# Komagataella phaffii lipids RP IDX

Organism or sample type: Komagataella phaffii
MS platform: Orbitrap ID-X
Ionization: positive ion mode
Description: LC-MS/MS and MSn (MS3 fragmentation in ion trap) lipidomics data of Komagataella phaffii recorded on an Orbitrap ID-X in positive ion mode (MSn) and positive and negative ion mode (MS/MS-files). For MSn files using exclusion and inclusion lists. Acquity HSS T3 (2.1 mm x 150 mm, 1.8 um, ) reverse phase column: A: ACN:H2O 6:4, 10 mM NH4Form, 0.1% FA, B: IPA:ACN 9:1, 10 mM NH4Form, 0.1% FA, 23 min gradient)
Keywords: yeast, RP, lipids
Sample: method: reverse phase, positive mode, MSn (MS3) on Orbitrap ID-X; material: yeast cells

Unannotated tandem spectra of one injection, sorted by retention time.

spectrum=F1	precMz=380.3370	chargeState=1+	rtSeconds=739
195.0290: 100 | 88.9960: 23 | 363.4131: 20 | 133.0220: 17 | 90.9720: 10 |
101.1270: 8 | 259.1880: 6 | 244.9190: 5 | 177.0700: 5 | 158.8290: 5 |
174.9020: 5 | 80.0670: 4

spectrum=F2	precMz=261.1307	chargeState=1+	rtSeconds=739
243.1030: 100 | 200.8980: 65 | 217.0170: 30 | 219.8650: 25 | 218.8451: 17 |
121.0740: 15 | 203.1400: 14 | 151.0961: 12 | 134.9730: 12 | 120.1410: 12 |
250.1160: 11 | 216.0421: 10 | 219.2540: 9 | 183.0261: 9 | 195.1700: 9 |
192.9070: 8 | 237.8430: 8 | 185.0550: 8

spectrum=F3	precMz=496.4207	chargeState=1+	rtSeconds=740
283.2660: 100 | 133.0131: 62 | 177.1350: 57 | 89.0200: 40 | 479.3350: 37 |
375.2710: 31 | 239.0361: 20 | 196.9350: 10 | 343.7350: 8 | 282.8660: 8 |
271.1590: 8 | 428.9430: 7 | 124.0321: 6 | 402.9360: 6 | 290.6920: 6 |
232.7310: 6 | 224.9130: 5 | 338.1590: 4

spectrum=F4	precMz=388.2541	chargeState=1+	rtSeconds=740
129.0320: 100 | 146.9731: 69 | 111.0831: 52 | 88.9631: 42 | 371.2440: 38 |
101.0211: 14 | 258.9640: 6

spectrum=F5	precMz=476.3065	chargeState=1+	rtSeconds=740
459.2161: 100 | 133.0691: 78 | 89.0730: 58 | 105.0261: 23 | 283.1490: 20 |
249.1410: 13 | 107.1290: 13 | 177.1150: 12 | 441.2540: 12 | 459.5560: 11 |
414.9910: 11 | 340.7830: 10 | 176.8070: 9 | 441.6900: 8 | 131.0861: 7 |
303.0500: 7 | 158.9770: 6 | 71.0281: 6

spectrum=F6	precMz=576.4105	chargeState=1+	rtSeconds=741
559.2730: 100 | 133.1100: 51 | 89.0330: 31 | 277.1640: 29 | 321.3430: 23 |
235.0111: 21 | 447.2050: 20 | 221.0140: 18 | 232.9441: 17 | 176.9380: 12 |
429.2411: 11 | 441.1470: 10 | 164.9081: 10 | 529.8151: 9 | 560.4820: 8 |
254.9270: 8 | 345.0700: 7 | 403.1570: 7

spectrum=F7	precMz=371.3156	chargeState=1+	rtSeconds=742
129.0480: 100 | 111.0431: 52 | 147.0660: 48 | 101.1020: 22 | 71.0940: 16 |
355.0840: 12 | 98.9690: 8 | 241.0961: 6 | 72.9410: 4 | 143.0030: 4

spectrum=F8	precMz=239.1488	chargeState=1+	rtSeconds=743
89.1150: 100 | 132.9760: 39 | 140.1860: 12 | 194.9610: 6 | 220.7760: 6 |
179.9880: 6 | 185.1390: 6

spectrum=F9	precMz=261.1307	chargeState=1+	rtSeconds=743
261.1280: 100 | 155.0130: 11 | 179.1110: 9 | 108.9220: 8 | 56.9430: 7 |
185.0391: 6 | 225.2690: 6 | 174.1130: 5 | 136.9310: 4 | 160.9240: 4 |
159.0630: 3

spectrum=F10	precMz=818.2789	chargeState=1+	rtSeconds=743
355.0870: 100 | 299.0610: 49 | 340.9290: 39 | 358.9590: 33 | 371.0530: 32 |
285.1330: 30 | 429.0410: 28 | 503.1701: 24 | 223.0330: 21 | 415.1281: 19 |
429.4740: 18 | 445.0610: 16 | 280.9070: 15 | 296.8630: 10 | 372.2060: 9 |
535.0360: 9 | 145.0780: 7 | 216.8920: 6

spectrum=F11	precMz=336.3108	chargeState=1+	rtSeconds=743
150.9780: 100 | 89.0740: 39 | 319.2761: 23 | 132.9711: 9 | 227.0950: 8 |
107.0530: 8 | 82.8861: 6 | 202.1480: 4 | 158.8680: 4 | 59.9761: 3

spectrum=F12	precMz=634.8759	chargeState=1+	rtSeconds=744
227.0210: 100 | 362.9330: 28 | 158.9501: 19 | 294.8680: 10 | 498.9620: 4 |
295.1940: 4

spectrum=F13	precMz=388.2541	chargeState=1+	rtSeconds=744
129.0500: 100 | 371.2870: 85 | 147.0490: 50 | 259.1590: 30 | 89.0271: 27 |
110.9571: 24 | 133.0971: 17 | 241.1200: 11 | 347.1390: 10 | 166.8321: 10 |
252.8330: 8 | 100.9890: 7 | 177.2160: 7 | 252.0110: 7 | 328.6911: 6 |
320.6540: 6 | 195.1650: 6 | 371.7381: 5

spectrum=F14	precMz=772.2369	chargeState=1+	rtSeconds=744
603.6490: 100 | 355.0350: 46 | 371.1140: 33 | 703.8181: 27 | 367.1901: 25 |
445.1051: 23 | 341.0790: 19 | 737.1500: 16 | 293.1230: 15 | 441.0670: 15 |
429.0490: 13 | 635.8640: 11 | 567.7180: 10 | 499.8200: 9 | 755.7990: 7 |
499.0820: 7 | 704.4080: 7 | 475.3660: 6

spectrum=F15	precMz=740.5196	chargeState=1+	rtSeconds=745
740.5250: 100 | 599.5580: 75 | 577.3671: 49 | 697.5960: 32 | 163.9510: 22 |
400.7400: 15 | 121.0520: 14 | 384.9000: 12 | 468.8941: 11 | 697.9330: 10 |
496.1790: 10 | 399.1300: 9 | 295.0991: 8 | 577.8190: 8 | 600.0560: 8 |
140.0700: 8 | 206.9350: 7 | 556.6460: 7

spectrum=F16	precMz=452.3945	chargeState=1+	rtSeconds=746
239.1010: 100 | 88.9280: 40 | 133.0721: 34 | 317.2250: 29 | 255.0090: 13 |
336.7750: 12 | 435.1750: 12 | 239.8890: 11 | 226.9940: 9 | 144.9450: 8 |
68.9631: 7 | 271.1480: 7 | 197.1031: 7 | 70.9041: 6 | 101.9740: 4 |
100.8940: 4

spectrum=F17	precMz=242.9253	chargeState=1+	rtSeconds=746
174.8851: 100 | 106.9621: 24 | 183.0280: 13 | 226.1860: 11 | 225.0780: 9 |
201.9680: 5 | 208.1510: 3

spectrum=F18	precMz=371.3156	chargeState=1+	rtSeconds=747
129.0430: 100 | 111.0261: 40 | 147.0341: 39 | 101.0150: 12 | 355.0470: 11

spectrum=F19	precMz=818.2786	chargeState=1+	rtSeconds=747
298.8980: 100 | 429.0540: 73 | 355.1520: 63 | 358.8810: 61 | 371.0670: 58 |
285.0150: 28 | 445.1640: 27 | 502.9620: 23 | 297.0840: 22 | 90.9840: 17 |
281.0150: 16 | 410.0040: 14 | 340.9400: 13 | 181.0560: 11 | 167.1550: 11 |
773.6340: 10 | 223.1711: 10 | 418.2070: 9

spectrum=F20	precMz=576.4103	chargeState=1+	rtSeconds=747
559.6570: 100 | 559.2720: 87 | 133.0050: 38 | 447.1420: 32 | 153.0410: 19 |
469.2310: 19 | 541.4271: 16 | 221.2221: 16 | 410.7980: 15 | 462.8510: 15 |
531.4080: 15 | 288.8590: 15 | 210.8830: 13 | 165.0110: 11 | 353.2800: 11 |
147.1440: 9 | 372.9760: 9 | 226.8780: 8

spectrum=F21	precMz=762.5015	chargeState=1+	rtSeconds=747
577.4581: 100 | 480.4090: 58 | 574.2990: 47 | 354.9531: 39 | 442.7600: 38 |
299.0670: 32 | 185.1250: 28 | 393.0821: 27 | 226.9860: 27 | 664.7581: 26 |
183.9440: 21 | 185.8361: 21 | 158.8070: 18 | 168.1410: 17 | 463.2730: 17 |
135.1750: 15 | 441.1350: 14 | 357.1641: 14

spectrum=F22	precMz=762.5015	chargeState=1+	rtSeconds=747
506.2921: 100 | 441.2501: 61 | 719.4711: 57 | 577.5140: 23 | 480.2721: 20 |
415.1711: 13 | 694.8251: 12 | 463.2821: 10 | 626.8610: 10 | 354.8891: 9 |
745.4900: 8 | 558.7181: 6 | 507.2511: 6 | 658.9470: 5 | 464.0650: 4 |
577.9150: 4 | 442.1890: 3 | 458.2300: 3

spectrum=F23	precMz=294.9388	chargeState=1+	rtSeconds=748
90.9911: 100 | 158.9120: 42 | 170.9970: 17 | 172.0630: 11 | 227.0250: 6 |
278.2251: 5 | 127.0650: 4 | 84.9920: 4 | 58.9520: 4 | 173.2210: 3

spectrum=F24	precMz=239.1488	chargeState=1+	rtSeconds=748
89.0430: 100 | 132.9860: 46 | 119.0040: 19 | 221.1560: 18 | 162.9850: 14 |
164.9740: 11 | 203.0351: 10 | 151.1470: 7 | 123.0100: 7 | 121.0550: 6 |
197.2440: 5 | 179.0580: 5 | 126.1490: 4 | 161.0360: 4

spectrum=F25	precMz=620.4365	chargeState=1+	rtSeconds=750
620.4290: 100 | 133.0430: 21 | 491.0620: 20 | 603.4850: 18 | 574.2680: 16 |
105.0251: 14 | 89.0490: 12 | 321.2510: 12 | 560.3930: 12 | 277.0951: 9 |
491.4180: 8 | 263.2670: 8 | 567.4600: 8 | 121.0050: 7 | 116.8510: 6 |
518.8190: 6 | 348.8200: 5 | 283.0730: 5

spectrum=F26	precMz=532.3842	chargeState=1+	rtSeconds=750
515.2230: 100 | 277.1290: 66 | 133.0510: 61 | 89.1260: 53 | 142.9131: 31 |
321.0450: 20 | 397.0300: 19 | 329.3180: 16 | 515.6650: 14 | 220.9800: 13 |
455.3661: 13 | 403.9350: 11 | 131.0930: 10 | 525.4010: 10 | 403.4850: 10 |
295.3170: 10 | 359.0280: 9 | 303.0420: 9

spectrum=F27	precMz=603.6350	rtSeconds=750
81.0570: 100 | 97.1130: 85 | 83.0000: 84 | 121.0840: 47 | 93.1310: 44 |
149.1890: 30 | 111.0820: 27 | 247.1481: 14 | 265.2520: 13 | 79.0290: 13 |
127.1561: 11 | 122.0030: 10 | 181.1900: 9 | 179.1300: 9 | 123.1120: 8 |
175.1990: 8 | 178.0800: 8 | 177.1020: 7

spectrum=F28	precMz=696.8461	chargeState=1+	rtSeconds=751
288.8890: 100 | 655.2990: 29 | 227.0161: 29 | 437.4100: 29 | 356.8191: 29 |
425.3130: 27 | 126.1270: 17 | 560.6120: 15 | 133.1430: 14 | 311.1460: 13 |
424.6680: 13 | 426.8800: 12 | 212.8450: 11 | 217.0490: 7 | 289.2050: 5

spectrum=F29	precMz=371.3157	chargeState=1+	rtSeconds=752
129.0900: 100 | 147.0780: 64 | 111.0571: 48 | 101.0210: 20 | 355.0690: 9 |
98.8880: 5 | 73.0090: 3

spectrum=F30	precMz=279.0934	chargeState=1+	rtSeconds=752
279.0911: 100 | 148.9740: 16 | 251.1040: 12 | 222.9850: 11 | 195.0820: 8 |
219.0450: 7 | 232.9861: 2 | 177.0730: 1 | 91.0100: 1 | 201.2270: 1 |
205.0680: 1 | 261.2411: 1 | 178.0271: 1 | 56.9650: 1 | 58.9310: 1 |
167.0870: 1 | 172.0630: 1

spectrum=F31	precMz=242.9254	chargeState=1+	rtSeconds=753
106.9531: 100 | 114.0381: 39 | 226.1451: 33 | 137.0821: 32 | 159.8580: 29 |
91.0400: 27 | 156.8000: 26 | 200.8740: 23 | 175.0830: 23 | 61.9130: 18 |
93.0670: 17 | 165.1420: 15 | 113.1330: 15 | 154.1771: 15 | 84.8770: 14 |
123.0420: 14 | 161.0200: 9

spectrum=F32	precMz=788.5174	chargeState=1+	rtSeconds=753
506.2891: 100 | 441.2490: 66 | 745.5500: 33 | 603.5410: 18 | 771.5070: 17 |
746.4090: 12 | 327.3150: 9 | 652.8231: 8 | 507.4290: 8 | 484.3590: 7 |
507.0730: 6 | 516.8010: 6 | 463.4150: 5 | 442.3160: 4 | 584.9070: 4 |
506.7720: 3 | 463.0390: 3 | 772.3091: 3

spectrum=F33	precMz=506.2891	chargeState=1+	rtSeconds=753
167.9520: 100 | 463.1250: 52 | 463.4620: 46 | 225.9220: 32 | 124.9631: 30 |
464.1770: 17 | 362.0280: 9 | 199.2150: 3

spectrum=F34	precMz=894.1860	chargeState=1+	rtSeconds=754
595.0200: 100 | 460.8951: 89 | 771.1830: 64 | 221.1190: 59 | 683.2620: 51 |
149.0740: 51 | 682.9530: 49 | 167.0900: 43 | 299.1190: 31 | 355.1050: 31 |
239.1220: 29 | 489.0780: 28 | 612.8620: 23 | 609.1500: 23 | 414.8760: 22 |
475.0460: 18 | 668.9061: 18 | 358.9750: 18

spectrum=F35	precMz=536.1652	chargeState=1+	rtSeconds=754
299.0170: 100 | 281.0700: 36 | 415.0401: 35 | 519.0190: 20 | 503.1650: 19 |
149.1310: 18 | 519.3701: 8 | 491.5910: 7 | 167.1410: 7 | 503.4690: 7 |
354.9620: 6 | 222.9051: 6 | 345.0730: 6 | 468.8680: 6 | 226.8130: 5 |
89.0760: 5 | 166.0490: 5 | 268.2510: 4

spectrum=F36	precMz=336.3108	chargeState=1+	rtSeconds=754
151.0480: 100 | 88.9881: 50 | 151.9210: 10 | 314.6850: 8 | 319.2380: 8 |
218.1250: 6 | 170.9130: 6 | 59.8930: 5 | 204.2291: 4

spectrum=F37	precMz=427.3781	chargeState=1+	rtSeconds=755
203.1750: 100 | 129.0350: 50 | 71.0000: 40 | 257.2500: 40 | 185.0710: 27 |
343.1910: 27 | 312.7420: 18 | 111.1300: 18 | 124.9260: 15 | 315.0860: 15 |
410.3000: 15 | 269.2680: 14 | 268.8290: 13 | 146.9031: 12 | 284.0730: 12

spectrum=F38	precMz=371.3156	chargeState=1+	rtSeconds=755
129.0981: 100 | 147.0530: 54 | 111.0051: 47 | 101.0100: 26 | 259.2370: 10 |
285.1600: 9 | 355.1380: 7 | 73.0210: 5 | 293.9730: 4 | 133.0650: 4 |
129.8600: 3

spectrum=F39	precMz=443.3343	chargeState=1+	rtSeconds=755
315.1700: 100 | 427.2420: 81 | 88.9950: 30 | 165.0610: 27 | 203.0750: 25 |
121.0420: 17 | 209.0830: 17 | 269.0590: 14 | 277.2380: 13 | 185.2041: 13 |
133.0400: 13 | 315.9220: 10 | 233.1441: 9 | 110.9941: 8 | 177.0600: 6 |
427.8361: 6 | 283.0191: 5 | 128.9740: 5

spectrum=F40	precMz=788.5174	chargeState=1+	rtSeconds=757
183.9841: 100 | 185.1460: 31 | 186.0321: 26 | 227.1271: 25 | 167.9251: 17 |
506.5850: 13 | 546.2620: 11 | 459.1581: 10 | 386.8750: 10 | 755.9420: 10 |
322.6580: 8 | 537.7081: 8 | 445.2630: 8 | 584.6640: 8 | 192.9120: 8 |
259.0140: 8 | 147.0030: 8 | 380.0510: 7

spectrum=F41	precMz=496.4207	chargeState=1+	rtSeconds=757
283.1770: 100 | 479.5710: 38 | 89.0260: 33 | 133.0790: 23 | 177.2090: 14 |
271.1890: 12 | 121.0381: 9 | 209.1540: 8 | 123.0440: 8 | 329.3470: 8 |
434.2400: 7 | 454.2740: 6 | 265.1240: 5 | 220.7480: 5 | 270.8660: 5 |
105.0110: 5 | 239.1270: 5 | 207.2321: 5

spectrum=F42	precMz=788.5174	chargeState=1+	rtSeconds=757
506.2550: 100 | 441.1960: 52 | 745.6140: 39 | 603.6110: 26 | 463.1910: 16 |
771.5530: 16 | 652.8170: 16 | 507.2860: 12 | 506.8150: 10 | 566.8890: 6 |
442.3751: 6 | 720.7040: 4 | 498.9290: 4 | 484.2831: 4 | 746.4930: 4 |
507.7301: 4 | 651.8390: 4 | 515.6800: 4

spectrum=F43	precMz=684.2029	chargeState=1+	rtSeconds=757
429.1040: 100 | 355.0301: 54 | 358.9380: 25 | 239.1221: 17 | 284.9960: 16 |
224.9850: 16 | 341.0420: 14 | 132.8970: 11 | 359.3010: 10 | 665.7531: 9 |
667.4261: 8 | 105.0510: 7 | 371.2040: 7 | 653.8100: 7 | 166.8191: 7 |
429.8040: 7 | 149.1050: 6 | 459.2211: 6

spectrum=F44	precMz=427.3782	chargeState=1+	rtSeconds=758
202.8990: 100 | 129.0200: 85 | 203.2021: 77 | 147.1071: 61 | 111.1060: 61 |
71.0931: 61 | 185.0280: 56 | 101.0770: 33 | 354.4150: 26 | 259.2150: 18 |
381.4480: 14

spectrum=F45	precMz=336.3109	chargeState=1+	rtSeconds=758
151.0031: 100 | 133.1731: 25 | 88.9970: 14 | 207.1100: 13 | 158.9971: 12 |
174.9200: 12 | 123.0211: 10 | 267.8990: 6

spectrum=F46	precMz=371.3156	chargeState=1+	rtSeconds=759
129.0170: 100 | 147.1300: 48 | 110.9930: 44 | 101.0770: 22 | 71.0290: 20 |
285.0330: 8 | 268.1221: 5 | 353.2560: 5 | 355.1410: 4 | 84.9430: 4 |
234.7830: 4 | 83.0850: 4

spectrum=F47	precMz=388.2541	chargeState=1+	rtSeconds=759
129.0271: 100 | 371.3500: 57 | 147.0190: 51 | 110.8911: 44 | 133.0931: 41 |
89.0390: 41 | 371.0280: 23 | 259.1900: 22 | 101.0801: 22 | 241.2730: 11 |
327.1390: 8 | 296.2650: 6

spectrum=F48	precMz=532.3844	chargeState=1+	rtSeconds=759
515.3301: 100 | 403.1370: 24 | 277.1120: 23 | 329.1561: 17 | 396.7780: 15 |
217.0351: 12 | 165.0570: 11 | 142.8420: 11 | 270.9210: 8 | 365.2191: 8 |
88.9621: 8 | 515.6620: 8 | 260.7390: 7 | 233.1890: 7 | 516.0100: 7 |
301.2961: 7 | 403.9780: 6 | 367.9010: 6

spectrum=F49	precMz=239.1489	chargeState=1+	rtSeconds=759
89.1140: 100 | 133.0930: 86 | 119.0360: 19 | 222.1340: 18 | 179.0940: 15 |
139.0400: 12 | 91.0220: 11 | 124.0690: 11 | 168.9100: 6 | 203.1820: 6

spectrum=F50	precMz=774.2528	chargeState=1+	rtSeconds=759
355.0600: 100 | 285.2101: 24 | 359.0460: 18 | 371.0820: 17 | 428.9130: 14 |
429.2191: 12 | 605.6100: 12 | 445.0081: 9 | 222.8161: 9 | 299.1070: 8 |
297.0660: 8 | 169.8101: 8 | 341.1420: 7 | 355.7400: 7 | 281.0500: 6 |
637.7480: 6 | 364.7780: 6 | 604.6770: 5

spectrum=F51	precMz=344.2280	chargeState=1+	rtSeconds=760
327.1700: 100 | 133.0561: 97 | 176.9620: 34 | 221.1170: 17 | 217.9160: 15 |
326.8700: 14 | 327.8351: 12 | 195.2110: 11 | 283.2411: 10 | 314.2940: 10 |
326.0070: 10 | 158.1960: 8 | 297.1130: 8 | 168.0951: 8 | 265.2670: 7 |
280.9730: 7 | 225.2240: 7 | 90.9800: 5

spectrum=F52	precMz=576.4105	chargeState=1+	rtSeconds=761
559.4180: 100 | 447.2200: 57 | 133.0480: 33 | 304.7370: 29 | 177.0270: 29 |
89.0660: 28 | 165.0540: 25 | 90.8700: 21 | 226.9260: 19 | 289.0181: 18 |
259.9750: 15 | 264.8380: 14 | 323.1270: 11 | 191.0430: 11 | 211.0510: 10 |
427.2810: 10 | 234.2180: 8 | 277.0260: 8

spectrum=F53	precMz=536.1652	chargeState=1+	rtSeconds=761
298.9180: 100 | 280.9840: 67 | 519.3020: 50 | 503.0190: 31 | 314.7041: 19 |
414.9070: 14 | 427.1591: 11 | 359.0720: 11 | 305.2281: 8 | 355.2770: 8 |
333.2580: 7 | 518.3641: 7 | 503.9340: 7 | 358.7420: 5

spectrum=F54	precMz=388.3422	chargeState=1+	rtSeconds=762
371.1680: 100 | 129.0401: 92 | 146.8851: 49 | 101.1091: 36 | 111.0871: 25 |
132.9900: 23 | 89.0460: 21 | 339.0060: 19 | 259.1271: 15 | 320.8710: 7 |
241.2760: 7 | 182.9460: 7 | 177.0440: 5 | 152.8820: 5 | 325.7840: 4

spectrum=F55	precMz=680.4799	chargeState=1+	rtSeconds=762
495.3000: 100 | 663.4760: 96 | 607.5211: 84 | 551.4230: 67 | 663.9190: 30 |
439.3980: 17 | 217.0690: 12 | 226.8580: 8 | 552.4070: 7 | 664.3440: 7 |
408.9690: 6 | 551.7540: 6 | 343.8210: 5 | 272.9380: 4 | 486.7081: 4

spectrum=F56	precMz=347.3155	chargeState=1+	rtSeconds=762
71.0500: 100 | 84.9830: 85 | 330.1930: 70 | 196.9140: 67 | 129.0740: 49 |
168.8000: 42 | 109.0080: 41

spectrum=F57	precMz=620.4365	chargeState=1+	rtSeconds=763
603.5100: 100 | 602.8080: 82 | 277.1910: 50 | 552.1591: 48 | 238.9680: 38 |
133.0590: 36 | 491.1890: 31 | 505.5100: 27 | 209.2470: 26 | 603.1650: 25 |
567.4810: 25 | 321.1170: 25 | 332.9611: 24 | 190.9460: 23 | 269.1360: 19 |
99.0040: 17 | 289.0220: 15 | 280.7100: 12

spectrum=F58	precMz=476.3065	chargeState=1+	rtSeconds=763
133.0050: 100 | 459.2470: 84 | 459.6771: 34 | 315.3420: 22 | 177.0220: 17 |
89.0770: 17 | 363.3621: 16 | 73.0981: 16 | 125.1580: 13 | 301.0080: 12 |
121.1160: 11 | 344.9220: 10 | 441.7220: 9 | 197.8230: 8 | 309.3390: 7 |
87.0600: 7

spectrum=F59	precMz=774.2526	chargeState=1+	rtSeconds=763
355.0620: 100 | 371.0990: 51 | 285.0760: 30 | 223.0700: 19 | 359.0300: 19 |
445.1700: 15 | 428.9510: 12 | 280.9190: 7 | 653.7521: 7 | 341.0231: 6 |
355.9320: 6 | 173.0330: 5 | 90.9391: 5 | 429.7281: 5 | 243.8291: 4 |
359.6590: 4 | 370.3480: 4 | 297.1070: 4

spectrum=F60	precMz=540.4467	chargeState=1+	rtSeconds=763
327.1530: 100 | 133.1380: 47 | 523.4141: 41 | 419.1100: 26 | 315.2690: 25 |
225.0991: 22 | 250.8150: 18 | 176.8220: 11 | 336.6750: 10 | 175.0871: 9 |
283.2910: 9 | 201.0311: 9 | 143.9470: 8 | 148.9651: 8 | 523.7830: 8 |
373.2100: 7 | 114.9551: 7 | 524.3621: 6

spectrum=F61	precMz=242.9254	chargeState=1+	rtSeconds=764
106.9470: 100 | 111.1410: 35 | 177.9600: 30 | 112.8930: 28 | 173.0640: 23 |
138.1561: 20 | 183.0201: 20 | 104.8820: 18 | 97.0020: 17 | 149.0780: 15 |
103.0170: 15 | 175.0090: 14 | 99.0180: 14 | 195.8670: 14 | 115.0010: 13 |
155.0670: 13 | 118.9410: 12 | 160.9140: 11

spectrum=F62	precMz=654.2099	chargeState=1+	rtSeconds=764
355.0750: 100 | 297.1911: 32 | 280.9800: 25 | 222.9370: 23 | 299.0800: 19 |
621.1180: 10 | 228.9560: 6 | 576.9691: 6 | 472.6540: 6 | 85.0880: 6 |
531.3480: 5 | 249.9970: 5 | 130.9571: 4 | 373.0880: 4 | 163.1660: 4 |
299.8170: 4 | 244.8000: 4 | 141.0130: 4

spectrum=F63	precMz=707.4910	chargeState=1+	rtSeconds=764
663.5541: 100 | 607.4091: 72 | 551.5780: 51 | 664.6670: 45 | 428.8891: 40 |
221.2220: 27 | 354.8610: 19 | 495.2520: 19 | 222.9430: 17

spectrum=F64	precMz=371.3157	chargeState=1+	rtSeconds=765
129.0910: 100 | 147.0410: 49 | 111.0560: 36 | 101.0261: 30 | 70.9641: 14 |
268.3201: 10 | 83.0561: 10 | 355.0390: 9 | 284.9250: 5 | 268.8110: 4

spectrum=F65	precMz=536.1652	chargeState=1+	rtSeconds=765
298.9001: 100 | 280.9750: 45 | 503.2241: 31 | 148.9721: 30 | 223.0090: 21 |
519.3240: 15 | 415.0570: 13 | 340.7541: 12 | 125.0211: 12 | 133.1070: 11 |
341.1000: 10 | 344.8480: 10 | 459.3370: 9 | 89.0361: 9 | 414.2160: 9 |
433.4620: 8 | 159.1600: 7 | 225.2230: 7

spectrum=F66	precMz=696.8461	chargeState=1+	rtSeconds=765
288.9200: 100 | 311.1590: 16 | 357.0881: 14 | 292.3530: 12 | 424.9171: 11 |
220.8700: 11 | 664.4620: 10 | 301.0201: 9 | 424.2750: 7 | 570.6610: 6 |
214.0680: 6 | 289.9340: 5 | 358.2291: 5 | 288.1660: 5 | 665.4790: 5 |
278.7860: 5 | 426.0150: 5 | 159.0300: 4

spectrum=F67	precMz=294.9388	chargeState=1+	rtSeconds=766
90.9400: 100 | 158.8721: 48 | 227.0510: 13 | 171.1830: 10 | 235.0970: 6 |
172.0850: 5 | 71.0780: 3 | 238.0950: 3 | 277.2550: 3 | 119.0251: 3

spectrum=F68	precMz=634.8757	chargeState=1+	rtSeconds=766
226.9970: 100 | 362.9531: 15 | 91.0240: 14 | 294.9210: 13 | 158.9790: 11 |
431.7810: 4 | 360.9850: 3 | 617.6030: 3

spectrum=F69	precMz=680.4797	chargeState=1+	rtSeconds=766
663.4771: 100 | 495.3590: 73 | 551.4160: 63 | 607.3340: 43 | 607.7401: 24 |
664.0400: 23 | 608.2290: 5 | 439.2460: 5 | 588.6750: 3

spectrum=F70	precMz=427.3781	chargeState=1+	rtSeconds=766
203.0190: 100 | 185.1241: 46 | 147.0121: 29 | 269.2140: 23 | 265.1870: 20 |
223.0370: 17 | 286.9340: 15 | 200.8120: 11 | 70.9620: 10 | 233.0170: 10 |
281.1490: 10 | 340.2830: 10 | 283.0341: 9 | 381.4420: 9 | 111.1260: 9 |
312.7260: 9 | 356.7710: 9 | 167.0860: 8

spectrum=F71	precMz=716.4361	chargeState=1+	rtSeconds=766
133.0170: 100 | 699.3300: 57 | 105.1260: 47 | 595.4680: 33 | 88.9770: 30 |
224.9530: 26 | 575.5240: 19 | 329.3560: 15 | 313.1070: 14 | 373.0570: 14 |
491.2801: 13 | 87.0311: 13 | 177.1191: 13 | 309.0590: 12 | 251.1471: 11 |
601.5550: 11 | 164.9221: 11 | 279.1420: 11

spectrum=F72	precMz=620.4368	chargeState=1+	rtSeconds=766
133.1030: 100 | 585.3130: 68 | 409.9830: 53 | 293.1440: 47 | 357.1660: 46 |
105.0460: 43 | 288.9631: 42 | 121.1591: 39 | 603.5100: 37 | 88.8680: 37 |
352.9700: 35 | 359.8490: 32 | 397.1410: 26

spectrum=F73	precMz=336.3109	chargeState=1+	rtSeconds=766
151.0240: 100 | 89.0280: 41 | 154.9460: 9 | 276.2610: 9

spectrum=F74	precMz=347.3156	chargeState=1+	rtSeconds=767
151.0131: 100 | 179.1600: 78 | 88.9801: 60 | 279.2180: 49 | 287.7910: 45 |
191.0590: 34 | 90.8750: 34 | 72.0600: 33 | 179.8890: 31 | 70.9840: 29 |
72.9870: 26
